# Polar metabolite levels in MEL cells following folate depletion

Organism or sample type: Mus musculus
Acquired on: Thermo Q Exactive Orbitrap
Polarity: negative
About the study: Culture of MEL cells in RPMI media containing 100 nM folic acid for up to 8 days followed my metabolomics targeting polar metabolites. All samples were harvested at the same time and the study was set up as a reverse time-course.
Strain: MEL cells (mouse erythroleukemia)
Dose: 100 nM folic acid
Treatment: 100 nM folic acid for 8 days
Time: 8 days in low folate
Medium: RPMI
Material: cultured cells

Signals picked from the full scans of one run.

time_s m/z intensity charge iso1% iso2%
293 180.016 4.1e4 - - -
293 127.040 3.4e4 - - -
293 78.967 3.3e4 - - -
293 296.991 3.1e4 - - -
293 258.082 3.1e4 - - -
293 482.256 2.7e4 - - -
293 281.177 2.6e4 - - -
293 141.056 2.6e4 - - -
295 147.046 2.4e5 - - -
295 156.076 1.5e5 - - -
295 187.109 6.2e4 - - -
295 204.065 6.2e4 - - -
295 165.069 5.5e4 - - -
295 80.012 5.3e4 - - -
295 338.089 3.6e4 - - -
295 140.072 3.1e4 - - -
295 341.197 2.5e4 - - -
296 164.079 8.3e4 - - -
296 120.973 4.0e4 - - -
296 139.052 2.4e4 - - -
296 234.045 2.4e4 - - -
296 348.117 2.3e4 - - -
298 148.008 1.7e5 - - -
298 148.062 1.4e5 - - -
298 214.092 5.3e4 - - -
298 167.071 3.8e4 - - -
298 139.976 3.0e4 - - -
298 268.237 2.7e4 - - -
299 245.078 4.0e4 - - -
299 275.169 2.7e4 - - -
300 311.297 4.5e4 - - -
300 252.111 4.2e4 - - -
300 288.121 3.8e4 - - -
300 297.172 2.6e4 - - -
300 260.010 2.4e4 - - -
300 167.035 2.4e4 - - -
302 259.964 6.1e4 - - -
302 209.990 5.1e4 - - -
302 349.243 4.9e4 - - -
302 77.970 4.3e4 - - -
